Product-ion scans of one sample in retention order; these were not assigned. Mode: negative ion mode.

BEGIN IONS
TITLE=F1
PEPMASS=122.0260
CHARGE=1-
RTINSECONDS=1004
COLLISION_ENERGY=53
71.9585 51
94.0307 59
98.1018 51
122.0260 100
END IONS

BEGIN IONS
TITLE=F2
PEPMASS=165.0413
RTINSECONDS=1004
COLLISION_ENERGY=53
66.0055 80
115.0026 100
129.1885 92
131.1220 97
END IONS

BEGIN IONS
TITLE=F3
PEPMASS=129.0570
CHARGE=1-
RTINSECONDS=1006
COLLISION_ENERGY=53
52.0996 42
55.6328 41
77.5746 46
77.8148 44
84.9435 100
91.6072 49
91.9748 60
110.2111 52
122.6078 50
END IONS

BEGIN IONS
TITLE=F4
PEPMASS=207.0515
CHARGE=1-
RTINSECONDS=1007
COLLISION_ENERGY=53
51.7170 72
53.3989 80
67.3183 96
129.0410 100
END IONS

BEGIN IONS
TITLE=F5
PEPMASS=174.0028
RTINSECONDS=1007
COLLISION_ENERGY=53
57.9700 3
61.9883 100
72.8791 3
89.0249 5
89.9468 4
END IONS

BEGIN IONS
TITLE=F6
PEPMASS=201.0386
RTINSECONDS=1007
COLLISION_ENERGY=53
55.4673 12
55.4973 11
58.3609 11
60.3884 11
78.8306 14
89.0250 100
93.8133 13
93.8292 14
104.1684 12
107.2862 14
END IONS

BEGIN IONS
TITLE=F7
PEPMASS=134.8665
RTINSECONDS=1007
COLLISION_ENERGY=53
55.1950 18
58.0577 22
58.8314 21
71.3235 20
75.0090 22
79.7809 22
109.7954 20
134.8666 100
END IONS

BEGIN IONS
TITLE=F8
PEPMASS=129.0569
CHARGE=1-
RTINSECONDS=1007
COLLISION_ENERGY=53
50.8350 79
54.4580 70
64.0692 71
112.0503 100
END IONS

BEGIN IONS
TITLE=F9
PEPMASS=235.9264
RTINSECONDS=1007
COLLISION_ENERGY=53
52.6486 72
56.7700 61
70.9589 76
74.8362 74
77.1488 91
104.6755 76
116.0707 100
231.1534 94
END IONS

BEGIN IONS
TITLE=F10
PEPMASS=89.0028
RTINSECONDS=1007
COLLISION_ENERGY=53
71.0138 100
87.0093 63
END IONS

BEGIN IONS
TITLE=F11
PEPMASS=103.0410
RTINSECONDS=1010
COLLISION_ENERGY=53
57.0344 59
59.0137 100
73.0296 58
84.0501 27
103.0413 85
END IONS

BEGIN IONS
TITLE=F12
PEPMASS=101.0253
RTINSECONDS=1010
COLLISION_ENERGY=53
59.0137 85
59.0533 75
73.0296 90
101.0257 100
END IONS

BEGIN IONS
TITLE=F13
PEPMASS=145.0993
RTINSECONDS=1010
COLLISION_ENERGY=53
62.0202 9
68.9460 10
133.0237 10
145.0995 100
END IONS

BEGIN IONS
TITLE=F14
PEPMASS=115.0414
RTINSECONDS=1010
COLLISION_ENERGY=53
60.6800 80
76.0163 100
82.2840 96
89.0439 81
END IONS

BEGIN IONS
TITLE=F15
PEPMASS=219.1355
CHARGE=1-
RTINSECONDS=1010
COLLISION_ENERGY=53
55.9113 37
69.0289 39
131.1165 44
219.1351 100
END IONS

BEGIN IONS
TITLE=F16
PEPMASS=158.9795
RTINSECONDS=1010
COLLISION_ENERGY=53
62.0438 93
63.1654 82
78.9129 100
144.8569 93
153.5322 87
END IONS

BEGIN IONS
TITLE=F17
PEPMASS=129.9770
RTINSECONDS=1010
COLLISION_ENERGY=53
57.0330 30
61.9883 100
65.9523 42
127.8346 41
END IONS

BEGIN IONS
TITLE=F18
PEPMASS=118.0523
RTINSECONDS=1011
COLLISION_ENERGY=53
54.1775 44
70.3538 46
74.0250 100
91.9762 77
95.9558 58
99.8494 52
106.7366 54
END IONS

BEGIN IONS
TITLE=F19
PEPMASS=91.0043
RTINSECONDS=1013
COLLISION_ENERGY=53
54.3046 100
72.6448 92
END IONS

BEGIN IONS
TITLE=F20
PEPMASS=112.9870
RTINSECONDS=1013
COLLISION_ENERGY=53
68.9958 100
73.0117 17
104.8715 15
END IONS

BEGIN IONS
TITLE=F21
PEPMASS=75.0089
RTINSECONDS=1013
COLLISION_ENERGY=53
59.5733 9
63.7148 9
72.9930 10
75.0091 100
END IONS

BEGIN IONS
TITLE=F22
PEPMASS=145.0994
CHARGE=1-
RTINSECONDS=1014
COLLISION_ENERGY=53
51.2170 77
52.5433 78
54.4947 79
68.8769 78
69.9992 82
83.1234 83
84.2507 99
85.4520 78
131.2074 91
142.2520 100
END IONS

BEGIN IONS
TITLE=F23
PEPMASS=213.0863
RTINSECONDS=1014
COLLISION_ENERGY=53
50.9077 6
91.9727 13
91.9775 7
145.0993 100
213.0853 9
END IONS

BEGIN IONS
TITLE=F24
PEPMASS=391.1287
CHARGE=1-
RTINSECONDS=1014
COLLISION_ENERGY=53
56.9413 79
78.9767 77
130.9471 82
391.1274 100
END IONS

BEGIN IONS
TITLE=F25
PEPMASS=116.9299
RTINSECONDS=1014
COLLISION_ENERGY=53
62.9104 34
71.0501 40
73.0298 38
99.9268 100
116.9303 97
END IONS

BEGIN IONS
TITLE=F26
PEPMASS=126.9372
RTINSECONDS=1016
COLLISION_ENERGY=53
82.9466 100
93.0586 44
117.1135 44
118.1065 48
END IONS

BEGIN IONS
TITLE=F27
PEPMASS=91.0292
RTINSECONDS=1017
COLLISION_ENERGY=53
55.9673 15
57.0485 15
58.9717 17
91.0293 100
END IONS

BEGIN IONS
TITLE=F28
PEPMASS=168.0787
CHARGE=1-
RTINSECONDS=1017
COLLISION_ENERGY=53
71.0047 67
77.9120 67
154.1747 65
168.0787 100
END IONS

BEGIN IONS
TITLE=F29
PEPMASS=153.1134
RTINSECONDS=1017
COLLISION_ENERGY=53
63.9802 23
82.0273 23
91.9740 24
153.1140 100
END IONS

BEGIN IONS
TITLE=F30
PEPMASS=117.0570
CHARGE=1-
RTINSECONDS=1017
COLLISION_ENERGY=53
58.9655 25
71.0504 47
73.0296 42
99.9270 100
117.0574 39
END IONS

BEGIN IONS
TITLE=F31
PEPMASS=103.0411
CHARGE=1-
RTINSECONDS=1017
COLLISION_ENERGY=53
56.8195 85
58.2435 78
58.4301 100
END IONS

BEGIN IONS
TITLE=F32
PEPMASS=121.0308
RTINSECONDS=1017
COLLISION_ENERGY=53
84.9857 18
91.9773 22
104.9132 23
121.0304 100
END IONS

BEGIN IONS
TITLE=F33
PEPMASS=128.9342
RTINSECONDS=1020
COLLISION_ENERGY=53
65.3502 100
84.9434 92
90.2261 92
121.5815 96
END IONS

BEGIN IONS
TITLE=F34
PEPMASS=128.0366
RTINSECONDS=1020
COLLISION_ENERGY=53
53.8945 66
55.6352 78
57.6230 72
95.6202 69
108.8963 70
128.0365 100
END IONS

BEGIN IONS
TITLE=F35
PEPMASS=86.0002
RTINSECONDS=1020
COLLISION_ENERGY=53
56.6614 51
64.7176 50
86.0001 100
END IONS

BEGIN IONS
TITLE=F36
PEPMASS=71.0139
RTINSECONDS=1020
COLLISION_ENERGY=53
71.0139 100
END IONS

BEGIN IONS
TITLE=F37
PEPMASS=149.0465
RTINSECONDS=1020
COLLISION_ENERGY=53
50.7239 73
60.6384 81
61.8811 74
69.2767 76
79.4433 83
109.1326 100
112.7667 86
140.9762 87
END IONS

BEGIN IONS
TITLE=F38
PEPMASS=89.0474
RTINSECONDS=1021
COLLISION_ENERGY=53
71.0138 100
72.9934 21
87.0096 78
END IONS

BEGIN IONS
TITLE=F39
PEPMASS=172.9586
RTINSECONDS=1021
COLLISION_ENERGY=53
76.9703 16
91.9760 6
131.0841 27
154.9484 100
172.9589 9
END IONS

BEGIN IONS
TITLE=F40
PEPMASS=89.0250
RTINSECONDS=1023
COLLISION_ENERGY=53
71.0139 3
87.0094 2
89.0250 100
END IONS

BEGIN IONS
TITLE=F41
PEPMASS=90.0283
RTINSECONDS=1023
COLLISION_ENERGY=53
51.2885 4
90.0285 100
END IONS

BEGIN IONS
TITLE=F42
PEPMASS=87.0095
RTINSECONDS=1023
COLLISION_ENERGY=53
58.3217 19
67.7584 23
68.5022 20
70.0471 19
75.1046 20
87.0093 100
END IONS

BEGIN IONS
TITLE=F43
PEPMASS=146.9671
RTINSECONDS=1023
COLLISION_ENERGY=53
57.1058 2
61.9882 100
82.3138 3
89.0251 4
END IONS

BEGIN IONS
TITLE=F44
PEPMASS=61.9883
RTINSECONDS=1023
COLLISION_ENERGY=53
61.9883 100
END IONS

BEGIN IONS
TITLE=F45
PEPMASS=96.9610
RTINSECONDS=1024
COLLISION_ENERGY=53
78.9593 25
79.9575 34
82.8802 5
96.9610 100
END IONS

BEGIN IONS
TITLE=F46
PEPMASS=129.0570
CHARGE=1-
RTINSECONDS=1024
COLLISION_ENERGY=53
50.0190 37
56.1133 33
56.2134 39
71.3488 40
85.0664 100
96.0306 35
99.5888 38
105.1868 42
END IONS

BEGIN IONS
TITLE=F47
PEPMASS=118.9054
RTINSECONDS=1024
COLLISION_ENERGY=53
57.0119 74
57.4724 93
62.0194 77
62.5543 92
64.1323 87
77.1474 100
83.4220 100
88.7441 99
102.8714 98
END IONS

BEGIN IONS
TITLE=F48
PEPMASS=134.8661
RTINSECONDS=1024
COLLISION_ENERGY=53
54.0401 23
74.9156 29
75.0092 43
134.8664 100
END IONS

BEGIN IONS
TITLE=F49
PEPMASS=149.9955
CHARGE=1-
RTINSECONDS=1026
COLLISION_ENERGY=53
53.0792 67
55.9375 71
71.9244 65
110.1368 100
END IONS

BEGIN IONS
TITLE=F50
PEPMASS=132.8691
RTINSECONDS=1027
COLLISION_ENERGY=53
87.4514 17
101.6235 16
109.3319 17
116.3992 17
132.8692 100
END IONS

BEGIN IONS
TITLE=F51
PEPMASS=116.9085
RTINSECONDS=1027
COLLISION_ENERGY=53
54.9438 31
73.0296 51
99.9267 100
END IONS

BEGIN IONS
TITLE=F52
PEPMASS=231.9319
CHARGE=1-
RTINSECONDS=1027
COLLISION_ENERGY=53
51.3972 79
63.3370 80
70.4083 93
73.7442 72
81.3337 97
123.3957 97
135.6790 87
152.2225 94
169.3947 100
177.8960 82
END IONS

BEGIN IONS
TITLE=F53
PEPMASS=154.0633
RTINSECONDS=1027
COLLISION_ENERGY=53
52.2882 25
78.6954 26
91.9757 35
93.0465 38
96.7300 30
145.5108 32
154.0631 100
END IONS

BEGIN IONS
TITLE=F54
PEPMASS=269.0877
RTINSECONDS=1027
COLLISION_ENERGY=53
59.8960 42
89.0250 100
139.0568 55
142.0104 46
168.0905 48
201.8899 52
END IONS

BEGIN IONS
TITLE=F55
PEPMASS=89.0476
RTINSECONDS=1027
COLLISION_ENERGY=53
71.0139 100
87.0093 78
END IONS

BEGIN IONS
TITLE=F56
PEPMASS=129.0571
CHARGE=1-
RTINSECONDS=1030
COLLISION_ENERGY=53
52.0715 52
57.0044 51
70.2375 59
84.9436 100
101.3844 65
END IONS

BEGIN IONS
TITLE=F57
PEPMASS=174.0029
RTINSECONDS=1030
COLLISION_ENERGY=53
60.9184 3
61.9882 100
89.0253 4
166.8550 4
END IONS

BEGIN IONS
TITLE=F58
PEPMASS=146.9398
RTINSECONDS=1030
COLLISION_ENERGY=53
56.8981 3
57.0407 3
61.9883 100
84.1098 4
88.9291 4
89.0254 8
END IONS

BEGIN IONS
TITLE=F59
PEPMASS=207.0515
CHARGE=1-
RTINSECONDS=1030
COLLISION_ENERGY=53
69.9442 74
96.1308 87
156.0986 88
178.8851 100
196.0706 91
198.1282 88
END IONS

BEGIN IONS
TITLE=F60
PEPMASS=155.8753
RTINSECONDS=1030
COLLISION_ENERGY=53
56.8151 12
57.9755 100
63.6710 13
66.3311 15
71.3190 13
91.3376 15
155.8758 34
END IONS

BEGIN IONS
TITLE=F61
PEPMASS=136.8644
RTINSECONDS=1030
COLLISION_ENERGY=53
59.8094 14
61.6551 14
93.0352 100
107.9500 17
136.8638 47
END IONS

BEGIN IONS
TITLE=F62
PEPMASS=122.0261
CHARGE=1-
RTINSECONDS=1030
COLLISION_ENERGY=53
59.9284 28
61.9883 49
94.0307 100
122.0257 62
END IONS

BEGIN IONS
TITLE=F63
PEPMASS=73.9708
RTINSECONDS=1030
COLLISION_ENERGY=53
66.5659 100
67.3268 93
69.8157 89
END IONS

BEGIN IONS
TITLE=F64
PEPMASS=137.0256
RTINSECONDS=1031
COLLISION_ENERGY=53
77.1024 14
90.1025 14
93.0354 100
132.8332 15
END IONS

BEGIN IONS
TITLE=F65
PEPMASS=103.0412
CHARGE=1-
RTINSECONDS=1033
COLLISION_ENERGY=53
57.0343 49
59.0137 100
73.0297 58
103.0413 79
END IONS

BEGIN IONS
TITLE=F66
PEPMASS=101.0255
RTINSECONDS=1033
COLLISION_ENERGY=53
68.0693 42
73.0297 100
77.9733 46
101.0257 56
END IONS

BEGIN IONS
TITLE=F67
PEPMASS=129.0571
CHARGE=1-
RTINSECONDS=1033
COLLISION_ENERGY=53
74.1077 56
78.8732 62
78.8863 59
83.0774 50
85.0664 100
91.9757 58
END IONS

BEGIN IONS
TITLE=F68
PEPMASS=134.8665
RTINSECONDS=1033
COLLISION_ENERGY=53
75.0089 39
75.9718 25
113.0847 27
134.8669 100
END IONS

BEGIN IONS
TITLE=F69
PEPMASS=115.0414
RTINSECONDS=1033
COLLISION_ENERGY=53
51.9892 66
68.2615 72
73.1516 100
77.3768 78
89.6792 81
91.9758 80
101.2967 95
END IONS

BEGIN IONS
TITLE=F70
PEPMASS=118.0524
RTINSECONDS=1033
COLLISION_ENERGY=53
68.0127 60
72.0092 86
74.0250 92
118.0524 100
END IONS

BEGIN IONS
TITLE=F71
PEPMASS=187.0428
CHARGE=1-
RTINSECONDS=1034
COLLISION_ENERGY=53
93.9793 27
115.0224 100
140.8920 26
180.1038 25
187.0434 78
END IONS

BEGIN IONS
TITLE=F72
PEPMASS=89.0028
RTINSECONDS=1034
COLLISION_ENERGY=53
71.0140 100
72.9934 23
87.0095 59
END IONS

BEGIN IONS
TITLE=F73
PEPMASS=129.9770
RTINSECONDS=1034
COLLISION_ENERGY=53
55.5790 25
61.2470 27
61.9883 100
79.7263 30
85.8216 27
99.9734 30
100.0686 29
END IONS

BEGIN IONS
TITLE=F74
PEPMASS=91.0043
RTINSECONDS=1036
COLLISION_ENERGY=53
51.8046 88
52.4964 94
61.7892 100
70.0812 95
76.9541 90
END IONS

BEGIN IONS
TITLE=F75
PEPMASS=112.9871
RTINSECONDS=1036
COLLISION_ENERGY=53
68.9959 100
68.9990 14
85.0299 21
87.0417 18
END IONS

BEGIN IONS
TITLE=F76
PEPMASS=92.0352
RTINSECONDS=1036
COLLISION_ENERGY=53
55.8336 8
61.4947 8
62.1009 9
74.7411 9
92.0354 100
END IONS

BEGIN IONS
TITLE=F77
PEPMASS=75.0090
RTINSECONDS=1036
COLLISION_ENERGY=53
51.3297 9
62.1953 10
71.4820 10
75.0091 100
END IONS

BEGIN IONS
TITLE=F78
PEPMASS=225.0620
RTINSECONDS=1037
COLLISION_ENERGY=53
94.9386 91
122.9564 92
126.8738 100
147.0934 93
END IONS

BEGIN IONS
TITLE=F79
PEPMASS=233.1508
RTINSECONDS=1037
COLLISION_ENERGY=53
81.0184 69
87.9423 63
91.9748 100
131.8829 81
END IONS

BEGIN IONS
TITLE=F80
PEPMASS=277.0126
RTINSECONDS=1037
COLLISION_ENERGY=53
57.1918 73
75.8884 82
114.6572 100
156.4708 97
264.3703 90
END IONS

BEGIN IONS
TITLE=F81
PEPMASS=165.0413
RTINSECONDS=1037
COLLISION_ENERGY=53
61.4533 88
63.0460 89
64.8494 100
75.0088 95
88.5089 85
END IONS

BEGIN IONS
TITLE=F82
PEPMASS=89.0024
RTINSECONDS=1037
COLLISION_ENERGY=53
71.0140 100
87.0093 74
END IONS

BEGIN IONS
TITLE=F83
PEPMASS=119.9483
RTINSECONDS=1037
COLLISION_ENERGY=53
56.6721 17
58.9503 16
61.9882 100
66.4400 15
89.5516 21
END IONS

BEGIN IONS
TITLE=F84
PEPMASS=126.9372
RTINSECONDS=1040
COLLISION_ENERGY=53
50.3228 100
51.6858 77
67.7411 93
69.6176 81
72.5135 87
83.5285 100
90.3592 84
116.4074 91
118.3435 93
END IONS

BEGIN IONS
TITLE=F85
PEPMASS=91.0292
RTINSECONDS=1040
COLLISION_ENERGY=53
56.9831 21
66.1282 22
69.8293 28
73.7699 25
91.0294 100
END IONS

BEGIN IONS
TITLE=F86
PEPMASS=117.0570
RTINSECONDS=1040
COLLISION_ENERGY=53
73.0297 53
99.9267 100
117.0566 53
END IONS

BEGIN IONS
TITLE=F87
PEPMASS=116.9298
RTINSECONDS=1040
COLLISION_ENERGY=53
71.0501 41
73.0298 67
81.9955 28
99.9268 100
116.9298 76
END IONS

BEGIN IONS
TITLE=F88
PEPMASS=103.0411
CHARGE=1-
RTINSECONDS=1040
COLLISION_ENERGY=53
53.2836 76
54.7478 87
60.3173 99
62.7285 100
69.2799 100
END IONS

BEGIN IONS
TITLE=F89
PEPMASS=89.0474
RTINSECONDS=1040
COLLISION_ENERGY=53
71.0140 100
87.0092 58
END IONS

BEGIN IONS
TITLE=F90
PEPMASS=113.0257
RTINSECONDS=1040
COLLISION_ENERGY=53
68.9957 100
72.1001 13
80.0039 14
91.9734 21
END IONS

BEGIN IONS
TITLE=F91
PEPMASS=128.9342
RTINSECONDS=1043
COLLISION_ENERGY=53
50.0274 48
84.9437 100
95.8601 54
END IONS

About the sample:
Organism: Rattus norvegicus
Acquired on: Thermo Q Exactive Orbitrap
Study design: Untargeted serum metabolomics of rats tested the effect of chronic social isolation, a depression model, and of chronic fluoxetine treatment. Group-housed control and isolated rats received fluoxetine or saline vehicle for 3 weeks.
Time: 3 weeks treatment
Material: serum
Treatment: fluoxetine
Health: control (group housed)
Dose: 15 mg/kg/day
Data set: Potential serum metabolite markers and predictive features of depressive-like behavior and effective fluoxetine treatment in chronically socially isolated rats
